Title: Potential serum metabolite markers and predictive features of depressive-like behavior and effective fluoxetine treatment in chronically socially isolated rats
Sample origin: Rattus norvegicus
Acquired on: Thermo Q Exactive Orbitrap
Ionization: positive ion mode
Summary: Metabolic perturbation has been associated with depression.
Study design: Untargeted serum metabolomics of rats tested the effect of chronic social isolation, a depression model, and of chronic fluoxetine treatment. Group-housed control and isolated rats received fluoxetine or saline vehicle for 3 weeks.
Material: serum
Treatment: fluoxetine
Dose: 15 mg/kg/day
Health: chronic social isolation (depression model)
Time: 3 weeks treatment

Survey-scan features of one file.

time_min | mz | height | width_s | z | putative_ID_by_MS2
3.21 | 721.210 | 1.8e6 | 16 | 1 |
3.21 | 115.054 | 1.7e6 | 16 | - |
3.27 | 238.099 | 2.1e9 | 22 | 1 |
3.27 | 125.015 | 7.5e7 | 22 | 1 | C7H6Cl+
3.27 | 207.057 | 7.2e7 | 22 | 1 | C12H12ClO+
3.27 | 166.041 | 6.8e7 | 10 | 1 | C9H9ClN+
3.27 | 179.062 | 3.4e7 | 22 | 1 | C11H12Cl+
3.27 | 220.088 | 3.0e7 | 22 | 1 | C13H15ClN+
3.27 | 239.097 | 1.0e7 | 19 | - |
3.27 | 163.030 | 5.5e6 | 22 | 1 | C10H8Cl+
3.27 | 189.046 | 5.0e6 | 22 | 1 | C12H10Cl+
3.27 | 152.026 | 4.6e6 | 22 | 1 |
3.27 | 165.010 | 4.5e6 | 22 | 1 |
3.27 | 241.093 | 4.1e6 | 19 | - |
3.27 | 165.046 | 3.3e6 | 22 | - |
3.27 | 128.062 | 3.2e6 | 22 | 1 |
3.27 | 151.031 | 2.0e6 | 29 | - | C9H8Cl+
3.27 | 129.070 | 1.8e6 | 13 | 1 |
3.37 | 61.039 | 1.1e7 | 19 | - |
3.43 | 298.346 | 6.6e6 | 13 | - | C20H44N+
3.48 | 121.072 | 1.5e7 | 13 | 1 |
3.48 | 103.069 | 4.4e6 | 16 | 1 |
3.48 | 61.042 | 3.7e6 | 9 | 1 |
3.48 | 61.038 | 1.7e6 | 16 | - |
3.53 | 61.040 | 7.0e8 | 9 | 1 |
3.53 | 62.043 | 1.0e7 | 13 | - |
3.53 | 62.037 | 6.6e6 | 13 | - |
3.58 | 61.040 | 4.3e8 | 10 | 1 |
3.58 | 224.083 | 1.0e8 | 13 | 1 | C12H15ClNO+
3.64 | 242.283 | 3.3e6 | 13 | 1 |
3.64 | 363.209 | 2.8e6 | 13 | 1 |
3.69 | 83.060 | 7.2e7 | 13 | 1 |
3.69 | 286.310 | 2.0e7 | 13 | 1 |
3.69 | 81.045 | 5.8e6 | 22 | - |
3.75 | 258.279 | 2.0e8 | 16 | 1 |
3.75 | 214.253 | 3.3e6 | 13 | - |
3.75 | 95.060 | 2.4e6 | 32 | - |
3.80 | 478.381 | 6.5e6 | 13 | 1 |
3.85 | 228.268 | 4.9e6 | 16 | 1 | C15H34N+
3.85 | 477.190 | 3.9e6 | 16 | 1 |
3.91 | 221.110 | 1.8e9 | 16 | 1 | C12H16N2S [M+H]+
3.91 | 230.247 | 1.3e8 | 13 | 1 |
3.91 | 504.209 | 1.5e7 | 13 | 1 |
3.91 | 61.040 | 1.1e7 | 23 | - |
3.91 | 222.109 | 9.3e6 | 19 | - |
3.91 | 450.350 | 7.1e6 | 13 | - |
3.91 | 441.213 | 3.5e6 | 13 | - | C12H16N2S [2M+H]+
3.91 | 164.052 | 2.4e6 | 13 | 1 | C9H10NS+
3.96 | 221.119 | 7.5e6 | 23 | 1 |
3.96 | 200.237 | 7.4e6 | 13 | - | C13H30N+
3.96 | 221.125 | 3.2e6 | 19 | - |
4.01 | 133.061 | 3.8e6 | 13 | - |
4.07 | 238.109 | 6.7e6 | 13 | 1 |
4.12 | 238.099 | 1.3e9 | 16 | 1 | Ketamine, C13H16ClNO [M+H]+
4.12 | 207.057 | 4.9e7 | 13 | 1 | C12H12ClO+
4.12 | 125.015 | 4.8e7 | 13 | 1 | C7H6Cl+
4.12 | 166.042 | 4.3e7 | 13 | 1 | C9H9ClN+
4.12 | 179.062 | 2.1e7 | 16 | 1 | C11H12Cl+
4.12 | 220.088 | 1.9e7 | 13 | - | C13H15ClN+
4.12 | 239.097 | 6.5e6 | 16 | - |
4.12 | 222.086 | 5.5e6 | 13 | 1 |
4.12 | 163.031 | 3.8e6 | 13 | 1 | C10H8Cl+
4.12 | 189.046 | 3.0e6 | 13 | 1 | C12H10Cl+
4.12 | 152.026 | 2.9e6 | 16 | 1 |
4.12 | 237.105 | 2.7e6 | 13 | - |
4.12 | 310.140 | 2.6e6 | 10 | - |
4.12 | 165.010 | 2.5e6 | 13 | 1 |
4.12 | 241.093 | 2.3e6 | 10 | - |
4.12 | 165.046 | 2.1e6 | 16 | 1 |
4.12 | 128.062 | 1.7e6 | 16 | 1 |
4.17 | 84.064 | 4.0e6 | 13 | - |
4.23 | 346.331 | 2.5e6 | 16 | 1 |
4.28 | 83.060 | 8.6e7 | 29 | 1 |
4.28 | 302.305 | 7.7e6 | 13 | 1 |
4.28 | 95.060 | 3.1e6 | 93 | - | C5H7N2+
4.28 | 104.107 | 3.0e6 | 13 | - |
4.28 | 517.330 | 2.0e6 | 20 | 1 |
4.34 | 253.100 | 1.7e7 | 20 | 1 | C12H17N2O2S+
4.39 | 83.060 | 7.2e7 | 27 | 1 |
4.39 | 318.300 | 1.3e7 | 17 | 1 |
4.39 | 362.325 | 2.1e6 | 17 | 1 |
4.45 | 274.273 | 3.0e7 | 13 | 1 | C16H36NO2+
4.50 | 61.040 | 6.6e6 | 33 | - |
4.56 | 290.268 | 2.5e6 | 17 | 1 |
4.62 | 81.045 | 5.5e6 | 30 | - |
4.62 | 246.242 | 3.3e6 | 13 | 1 | C14H32NO2+
4.62 | 100.076 | 2.3e6 | 40 | - |
4.67 | 134.060 | 3.1e7 | 20 | 1 |
4.67 | 237.105 | 1.5e7 | 13 | 1 |
4.67 | 135.063 | 2.6e6 | 17 | 1 |
4.73 | 83.060 | 4.6e7 | 23 | - |
4.78 | 139.050 | 8.5e6 | 17 | 1 |
4.84 | 240.114 | 2.0e6 | 17 | 1 |
4.84 | 262.237 | 1.8e6 | 13 | 1 |
4.95 | 136.062 | 3.5e6 | 13 | 1 |
4.95 | 218.211 | 3.3e6 | 13 | 1 |
5.00 | 61.040 | 6.9e6 | 40 | - |
5.11 | 296.125 | 2.3e7 | 13 | 1 |
5.28 | 61.040 | 5.1e6 | 56 | - |
5.28 | 189.087 | 3.1e6 | 20 | 1 |
5.28 | 130.050 | 1.9e6 | 20 | 1 |
5.50 | 113.034 | 2.0e6 | 17 | 1 | C4H5N2O2+
5.50 | 144.982 | 1.7e6 | 96 | - |
5.66 | 242.011 | 3.4e6 | 20 | 1 | C9H8NO5S+
5.66 | 448.341 | 2.3e6 | 13 | 1 | C27H46NO4+
5.78 | 426.357 | 2.3e7 | 17 | 1 | CAR 18:1, C25H47NO4 [M+H]+
5.78 | 428.373 | 6.1e6 | 17 | 1 |
5.83 | 424.341 | 1.1e7 | 13 | 1 | C25H46NO4+
5.89 | 400.341 | 3.0e7 | 13 | 1 | C23H46NO4+
5.89 | 398.326 | 7.7e6 | 16 | 1 | C23H44NO4+
5.89 | 81.045 | 7.4e6 | 46 | - |
5.89 | 328.138 | 5.5e6 | 20 | 1 | C15H22NO7+
6.00 | 253.100 | 4.7e7 | 17 | 1 | C12H17N2O2S+
6.00 | 370.294 | 4.8e6 | 17 | 1 | C21H40NO4+
6.05 | 83.060 | 9.5e7 | 33 | - |
6.05 | 372.310 | 9.7e6 | 13 | 1 | C21H42NO4+
6.05 | 118.122 | 7.5e6 | 13 | 1 | C6H16NO+
6.05 | 95.060 | 3.3e6 | 76 | - | C5H7N2+
6.05 | 219.097 | 2.3e6 | 17 | 1 | C8H15N2O5+
6.05 | 190.049 | 2.1e6 | 17 | 1 |
6.11 | 294.154 | 2.2e7 | 20 | 1 |
6.11 | 100.076 | 3.8e6 | 86 | - |
6.11 | 219.174 | 2.0e6 | 13 | 1 |
6.16 | 81.045 | 7.4e6 | 13 | - |
6.16 | 118.122 | 2.9e6 | 17 | - | C6H16NO+
6.22 | 344.279 | 4.1e6 | 13 | 1 |
6.27 | 252.078 | 6.0e6 | 13 | 1 | C13H15ClNO2+
6.33 | 83.060 | 7.1e7 | 13 | - |
6.38 | 61.040 | 4.7e6 | 16 | - |
6.38 | 316.247 | 2.1e6 | 13 | 1 | CAR 10:0, C17H33NO4 [M+H]+
6.44 | 83.060 | 1.2e8 | 20 | - |
6.44 | 254.094 | 7.6e6 | 30 | - | C13H17ClNO2+
6.44 | 209.072 | 3.5e6 | 13 | - |
6.44 | 226.099 | 2.8e6 | 13 | 1 |
6.44 | 256.091 | 2.5e6 | 23 | 1 |
6.49 | 533.324 | 3.4e6 | 13 | 1 |
6.49 | 480.277 | 1.7e6 | 13 | 1 |
6.60 | 166.072 | 2.9e7 | 10 | 1 |
6.60 | 61.040 | 5.7e6 | 17 | - |
6.60 | 242.174 | 2.4e6 | 13 | - |
6.66 | 240.078 | 1.8e7 | 16 | 1 |
6.66 | 132.102 | 3.6e6 | 20 | 1 |
6.66 | 288.216 | 2.8e6 | 13 | 1 |
6.66 | 195.057 | 1.7e6 | 16 | 1 | C11H12ClO+
6.71 | 300.289 | 5.7e6 | 10 | - |
6.71 | 282.278 | 2.6e6 | 10 | - | C18H36NO+
6.71 | 74.060 | 2.1e6 | 16 | 1 |
6.77 | 156.138 | 4.3e6 | 13 | 1 |
6.87 | 61.040 | 6.1e6 | 40 | - |
6.87 | 752.557 | 3.1e6 | 10 | 1 |
6.87 | 750.541 | 2.5e6 | 13 | 1 |
6.87 | 302.305 | 1.7e6 | 13 | - |
6.93 | 280.138 | 4.3e6 | 17 | 1 | C11H22NO7+
6.93 | 533.324 | 2.4e6 | 13 | 1 |
6.93 | 724.526 | 1.8e6 | 13 | 1 | C41H75NO7P+
6.99 | 260.185 | 3.6e6 | 13 | 1 |
7.04 | 83.060 | 1.4e8 | 40 | - |
7.21 | 83.060 | 1.6e8 | 20 | - |
7.21 | 246.170 | 3.1e7 | 13 | 1 |
7.27 | 142.122 | 5.5e6 | 13 | 1 | C8H16NO+
7.27 | 267.116 | 1.6e6 | 13 | - |
7.32 | 61.040 | 6.2e6 | 33 | - |
7.32 | 174.123 | 4.3e6 | 13 | 1 | C7H16N3O2+
7.32 | 60.045 | 2.1e6 | 110 | - |
7.32 | 280.154 | 2.1e6 | 10 | - | C15H22NO4+
7.32 | 244.154 | 1.9e6 | 13 | - | CAR 5:1, C12H22NO4 [M]+
7.32 | 312.110 | 1.8e6 | 17 | 1 | C11H22NO7S+
7.38 | 100.076 | 5.5e6 | 73 | - |
7.38 | 132.102 | 3.4e6 | 20 | - |
7.43 | 104.107 | 5.8e6 | 17 | 1 |
7.43 | 95.060 | 3.2e6 | 53 | - | C5H7N2+
7.49 | 232.154 | 1.4e8 | 13 | 1 | C11H22NO4+
7.49 | 144.982 | 1.6e6 | 37 | - |
7.54 | 356.242 | 2.3e6 | 13 | - | CAR 12:2;O, C19H33NO5 [M+H]+
7.54 | 812.541 | 2.0e6 | 13 | 1 |
7.60 | 83.060 | 1.8e8 | 20 | - |
7.60 | 100.075 | 5.6e6 | 13 | 1 |
7.60 | 132.102 | 3.9e6 | 23 | - |
7.60 | 112.050 | 3.8e6 | 13 | 1 |
7.60 | 102.091 | 3.3e6 | 13 | 1 |
7.60 | 319.164 | 1.7e6 | 13 | - |
7.65 | 86.096 | 5.0e6 | 13 | 1 | C5H12N+
7.65 | 173.092 | 2.0e6 | 26 | 1 |
7.71 | 158.154 | 5.3e7 | 10 | 1 | C9H20NO+
7.71 | 202.107 | 6.8e6 | 13 | - | C9H16NO4+
7.71 | 204.086 | 1.8e6 | 10 | - |
7.82 | 226.082 | 4.3e6 | 10 | - | C9H12N3O4+
7.82 | 181.108 | 4.1e6 | 13 | - | C8H13N4O+
7.82 | 130.122 | 3.4e6 | 13 | - |
7.87 | 464.313 | 2.6e7 | 13 | 1 | C23H47NO6P+
7.87 | 466.329 | 1.3e7 | 10 | 1 |
7.87 | 462.297 | 5.1e6 | 10 | - |
7.87 | 160.133 | 1.8e6 | 20 | - | C8H18NO2+
7.93 | 218.138 | 3.8e8 | 13 | 1 | C10H20NO4+
7.93 | 83.060 | 2.0e8 | 53 | 1 | C4H7N2+
7.93 | 438.297 | 1.4e7 | 10 | 1 |
7.93 | 61.040 | 4.7e6 | 23 | - |
7.93 | 219.136 | 1.6e6 | 13 | - |
7.98 | 160.133 | 3.0e7 | 10 | - |
7.98 | 482.323 | 2.6e7 | 13 | 1 |
7.98 | 502.292 | 1.5e7 | 13 | 1 |
7.98 | 480.308 | 7.9e6 | 10 | 1 | LPE 18:1, C23H46NO7P [M+H]+
7.98 | 81.045 | 7.7e6 | 43 | - | C4H5N2+
7.98 | 229.154 | 4.5e6 | 13 | - | C11H21N2O3+
7.98 | 526.292 | 2.0e6 | 10 | 1 |
7.98 | 343.295 | 1.9e6 | 13 | 1 | Lauramidopropyl betaine, C19H38N2O3 [M+H]+
7.98 | 120.081 | 1.7e6 | 33 | - | C8H10N+
8.04 | 207.112 | 1.2e7 | 10 | - | C11H15N2O2+
8.04 | 478.292 | 1.1e7 | 13 | 1 |
8.09 | 454.292 | 1.9e7 | 10 | 1 |
8.09 | 338.086 | 4.9e6 | 13 | 1 |
8.09 | 61.040 | 3.5e6 | 17 | - |
8.09 | 583.323 | 2.1e6 | 10 | - |
8.09 | 601.333 | 2.1e6 | 10 | 1 |
8.09 | 146.117 | 1.6e6 | 13 | - | C7H16NO2+
8.15 | 173.128 | 3.2e7 | 10 | - | C8H17N2O2+
8.15 | 202.180 | 2.3e7 | 10 | - | 4-Hydroxy-1-(2-hydroxyethyl)-2,2,6,6-tetramethylpiperidine, C11H23NO2 [M+H]+
8.15 | 167.093 | 7.0e6 | 10 | - | C7H11N4O+
8.15 | 466.328 | 3.3e6 | 10 | 1 |
8.15 | 180.145 | 2.7e6 | 10 | - |
8.21 | 808.583 | 3.4e7 | 10 | 1 |
8.21 | 834.599 | 3.0e7 | 10 | 1 | C48H85NO8P+
8.21 | 830.567 | 9.2e6 | 10 | - |
8.21 | 832.582 | 7.2e6 | 14 | - |
8.27 | 810.600 | 1.1e8 | 10 | 1 | PC 38:4, C46H84NO8P [M+H]+
8.27 | 782.568 | 8.5e7 | 14 | 1 |
8.27 | 806.568 | 3.3e7 | 10 | 1 | PC 38:6, C46H80NO8P [M+H]+
8.27 | 796.583 | 6.0e6 | 14 | 1 | C45H83NO8P+
8.27 | 794.604 | 2.6e6 | 14 | 1 |
8.27 | 850.593 | 1.6e6 | 10 | 1 |
8.32 | 126.066 | 9.4e6 | 14 | - | 5-methylcytosine, C5H7N3O [M+H]+
8.32 | 826.593 | 6.6e6 | 14 | 1 |
8.32 | 166.085 | 4.0e6 | 27 | - | Phenylalanine, C9H11NO2 [M+H]+
8.32 | 822.562 | 2.6e6 | 17 | 1 |
8.32 | 824.577 | 2.4e6 | 17 | 1 |
8.32 | 768.588 | 2.0e6 | 14 | - |
8.38 | 758.568 | 1.8e8 | 13 | 1 | PC 34:2, C42H80NO8P [M+H]+
8.38 | 786.599 | 7.7e7 | 10 | 1 | PC 36:2, C44H84NO8P [M+H]+
8.38 | 76.076 | 2.0e7 | 13 | 1 |
8.38 | 151.144 | 1.1e7 | 10 | - | C6H19N2O2+
8.38 | 798.562 | 8.0e6 | 17 | 1 |
8.38 | 772.583 | 5.0e6 | 13 | 1 |
8.38 | 744.552 | 3.9e6 | 10 | 1 |
8.38 | 756.552 | 2.6e6 | 13 | 1 |
8.38 | 730.536 | 2.0e6 | 10 | 1 |
8.43 | 104.107 | 5.4e8 | 13 | 1 |
8.43 | 120.081 | 3.4e8 | 13 | 1 | C8H10N+
8.43 | 176.113 | 6.8e7 | 13 | - |
8.43 | 167.089 | 4.0e7 | 13 | 1 |
8.43 | 118.065 | 2.0e7 | 13 | - |
8.43 | 734.567 | 2.0e7 | 13 | 1 |
8.43 | 144.080 | 1.6e7 | 13 | - | C10H10N+
8.43 | 103.054 | 1.1e7 | 13 | - |
8.43 | 802.593 | 9.2e6 | 13 | 1 |
8.43 | 800.576 | 4.3e6 | 13 | 1 |
8.43 | 149.059 | 3.7e6 | 20 | - |
8.43 | 732.552 | 3.3e6 | 13 | 1 |
8.43 | 746.603 | 2.6e6 | 10 | 1 |
8.43 | 546.281 | 2.5e6 | 17 | 1 |
8.43 | 207.112 | 1.7e6 | 10 | - |
8.43 | 166.080 | 1.6e6 | 10 | - |
8.49 | 774.562 | 1.8e7 | 13 | 1 |
8.49 | 104.110 | 3.8e6 | 13 | - |
8.49 | 104.103 | 3.7e6 | 13 | - |
8.49 | 842.588 | 2.6e6 | 16 | 1 |
8.49 | 60.081 | 2.6e6 | 13 | - |
8.49 | 720.588 | 2.4e6 | 16 | 1 |
8.49 | 105.104 | 2.2e6 | 13 | - |
8.49 | 838.557 | 2.1e6 | 13 | 1 |
8.54 | 204.123 | 1.9e8 | 13 | 1 | Acetylcarnitine, C9H17NO4 [M+H]+
8.54 | 814.557 | 4.4e6 | 13 | 1 | C44H81NO10P+
8.54 | 858.582 | 2.6e6 | 16 | 1 |
8.60 | 132.102 | 7.0e8 | 10 | 1 | C6H14NO2+
8.60 | 86.096 | 1.0e8 | 13 | 1 |
8.60 | 209.092 | 1.1e7 | 10 | - | Kynurenine, C10H12N2O3 [M+H]+
8.60 | 830.551 | 4.0e6 | 13 | 1 |
8.60 | 138.115 | 2.4e6 | 10 | - |
8.60 | 856.566 | 1.9e6 | 16 | 1 |
8.60 | 854.551 | 1.6e6 | 13 | 1 |
8.65 | 132.107 | 3.8e6 | 10 | - |
8.65 | 132.095 | 1.6e6 | 23 | - |
8.70 | 114.066 | 3.6e8 | 10 | 1 |
8.70 | 341.156 | 5.1e7 | 10 | - |
8.70 | 238.099 | 8.5e6 | 69 | - | Ketamine, C13H16ClNO [M+H]+
8.70 | 115.063 | 4.5e6 | 10 | - |
8.76 | 112.050 | 2.8e8 | 13 | 1 |
8.76 | 83.060 | 1.2e8 | 16 | - |
8.76 | 455.188 | 8.1e7 | 13 | - | C18H27N6O8+
8.76 | 228.097 | 5.1e7 | 13 | 1 | Deoxycytidine, C9H13N3O4 [M+H]+
8.76 | 113.047 | 3.5e6 | 13 | - |
8.76 | 240.096 | 2.6e6 | 69 | - |
8.76 | 807.634 | 2.4e6 | 13 | 1 |
8.76 | 805.619 | 2.2e6 | 13 | 1 |
8.81 | 86.096 | 9.6e7 | 20 | - | C5H12N+
8.81 | 813.682 | 2.6e7 | 10 | 1 |
8.81 | 811.666 | 1.4e7 | 10 | 1 |
8.81 | 92.110 | 1.0e7 | 10 | - |
8.81 | 81.045 | 6.8e6 | 49 | - | C4H5N2+
8.81 | 809.650 | 2.2e6 | 13 | 1 |
8.81 | 799.666 | 1.8e6 | 13 | 1 | C46H91N2O6P [M+H]+
8.81 | 148.097 | 1.8e6 | 10 | - |
8.87 | 785.651 | 3.1e6 | 13 | 1 |
8.87 | 787.666 | 3.0e6 | 17 | 1 |
8.87 | 801.682 | 1.9e6 | 17 | 1 |
8.87 | 729.588 | 1.7e6 | 10 | 1 |
8.93 | 83.060 | 1.3e8 | 23 | 1 |
8.93 | 703.574 | 7.8e7 | 13 | 1 |
8.93 | 146.060 | 1.6e7 | 13 | - | C9H8NO+
8.93 | 701.557 | 8.5e6 | 13 | - | SM 34:2;O2, C39H77N2O6P [M+H]+
8.93 | 731.604 | 3.1e6 | 13 | - | C41H84N2O6P+
8.93 | 203.139 | 2.7e6 | 13 | - |
8.98 | 188.070 | 3.8e8 | 13 | 1 |
8.98 | 205.097 | 3.3e8 | 13 | 1 | Tryptophan, C11H12N2O2 [M+H]+
8.98 | 118.065 | 2.5e7 | 13 | - | C8H8N+
8.98 | 126.066 | 2.4e7 | 10 | - |
8.98 | 144.081 | 2.3e7 | 13 | - | C10H10N+
8.98 | 132.081 | 1.3e7 | 13 | - |
8.98 | 170.060 | 8.5e6 | 13 | - |
8.98 | 130.065 | 3.3e6 | 20 | - |
8.98 | 689.557 | 2.0e6 | 13 | - |
9.09 | 544.339 | 1.6e8 | 13 | 1 | LPC 20:4, C28H50NO7P [M+H]+
9.09 | 568.339 | 2.6e7 | 13 | 1 | LPC 22:6, C30H50NO7P [M+H]+
9.09 | 60.481 | 8.6e6 | 10 | - |
9.09 | 570.355 | 8.3e6 | 13 | 1 |
9.09 | 550.386 | 6.3e6 | 13 | 1 | LPC 20:1, C28H56NO7P [M+H]+
9.09 | 184.073 | 4.9e6 | 13 | 1 | C5H15NO4P+
9.09 | 572.370 | 4.3e6 | 13 | - | C30H55NO7P+
9.09 | 538.386 | 3.8e6 | 13 | 1 | LPC 19:0, C27H56NO7P [M+H]+
9.09 | 552.402 | 2.7e6 | 10 | - |
9.09 | 547.358 | 1.9e6 | 13 | - |
9.15 | 524.370 | 3.8e8 | 13 | 1 | LPC 18:0, C26H54NO7P [M+H]+
9.15 | 522.355 | 1.2e8 | 13 | 1 | LPC 18:1, C26H52NO7P [M+H]+
9.15 | 548.370 | 6.7e6 | 17 | 1 |
9.20 | 520.339 | 2.1e8 | 13 | 1 | LPC 18:2, C26H50NO7P [M+H]+
9.20 | 83.060 | 1.4e8 | 27 | 1 |
9.20 | 510.354 | 1.8e7 | 17 | 1 |
9.20 | 104.053 | 1.7e6 | 13 | - | C4H10NS+
9.26 | 496.339 | 6.5e8 | 13 | 1 | LPC 16:0, C24H50NO7P [M+H]+
9.26 | 150.058 | 9.6e7 | 13 | 1 | Methionine, C5H11NO2S [M+H]+
9.26 | 494.323 | 2.4e7 | 13 | 1 |
9.26 | 133.031 | 2.0e7 | 13 | - | C5H9O2S+
9.26 | 138.048 | 4.7e6 | 13 | - |
9.26 | 518.322 | 1.9e6 | 17 | 1 | C26H49NO7P+
9.26 | 124.083 | 1.9e6 | 13 | - |
9.31 | 482.323 | 2.7e7 | 13 | 1 |
9.31 | 146.092 | 9.9e6 | 10 | - | 4-guanidinobutanoic acid, C5H11N3O2 [M+H]+
9.31 | 95.060 | 3.5e6 | 49 | - | C5H7N2+
9.37 | 468.308 | 2.2e7 | 10 | 1 | LPC 14:0, C22H46NO7P [M+H]+
9.37 | 508.375 | 2.0e7 | 13 | 1 |
9.37 | 560.333 | 9.2e6 | 13 | 1 |
9.37 | 186.112 | 4.2e6 | 13 | - | C9H16NO3+
9.37 | 104.107 | 4.1e6 | 20 | - |
9.37 | 510.392 | 3.8e6 | 13 | - |
9.37 | 506.360 | 1.9e6 | 10 | - |
9.42 | 482.360 | 2.6e7 | 13 | 1 |
9.42 | 271.139 | 6.4e6 | 13 | - | C11H19N4O4+
9.42 | 100.075 | 3.6e6 | 56 | - |
9.42 | 248.149 | 3.0e6 | 13 | - | CAR 4:0;O, C11H21NO5 [M+H]+
9.42 | 144.102 | 1.8e6 | 13 | - |
9.48 | 112.050 | 7.8e7 | 10 | 1 |
9.48 | 244.092 | 4.4e7 | 10 | 1 |
9.48 | 536.333 | 5.6e6 | 13 | 1 |
9.48 | 168.065 | 2.5e6 | 10 | - | C8H10NO3+
9.53 | 162.112 | 3.3e8 | 10 | 1 | C7H16NO3+
9.58 | 118.082 | 3.3e6 | 16 | - |
9.58 | 118.090 | 2.7e6 | 13 | - |
9.64 | 118.086 | 4.5e8 | 13 | 1 |
9.64 | 72.081 | 8.8e7 | 16 | 1 |
9.64 | 119.089 | 2.6e7 | 13 | 1 |
9.64 | 198.097 | 1.7e7 | 19 | 1 |
9.64 | 130.086 | 7.2e6 | 10 | 1 | C6H12NO2+
9.64 | 261.144 | 5.6e6 | 13 | 1 | C11H21N2O5+
9.64 | 298.149 | 3.6e6 | 13 | - |
9.64 | 96.081 | 1.9e6 | 10 | - | C6H10N+
9.64 | 294.154 | 1.9e6 | 19 | 1 | C12H24NO7+
9.69 | 72.081 | 2.4e7 | 10 | - |
9.69 | 132.102 | 5.1e6 | 26 | - |
9.69 | 158.110 | 3.1e6 | 10 | - |
9.69 | 100.075 | 3.0e6 | 19 | - |
9.69 | 159.114 | 2.0e6 | 13 | 1 |
9.74 | 158.117 | 6.6e8 | 13 | 1 | C8H16NO2+
9.74 | 315.227 | 8.1e6 | 10 | - |
9.80 | 60.056 | 4.8e6 | 10 | - |
9.80 | 95.060 | 3.5e6 | 35 | - | C5H7N2+
9.85 | 83.060 | 1.1e8 | 26 | - | C4H7N2+
9.85 | 247.128 | 2.3e6 | 16 | 1 | C10H19N2O5+
9.91 | 131.081 | 4.5e6 | 13 | - | C5H11N2O2+
9.96 | 144.102 | 6.3e8 | 13 | 1 |
9.96 | 287.196 | 1.1e7 | 10 | 1 |
10.02 | 261.180 | 4.6e7 | 13 | 1 |
10.02 | 713.065 | 1.2e7 | 19 | 1 |
10.02 | 119.049 | 8.5e6 | 16 | - |
10.02 | 717.059 | 5.5e6 | 19 | - |
10.02 | 709.071 | 5.5e6 | 23 | 1 |
10.02 | 145.099 | 4.5e6 | 16 | - |
10.02 | 84.064 | 4.2e6 | 22 | - |
10.02 | 119.083 | 4.0e6 | 16 | - |
10.02 | 144.097 | 2.2e6 | 16 | - |
10.02 | 338.049 | 2.1e6 | 19 | - |
10.02 | 719.056 | 2.0e6 | 19 | - |
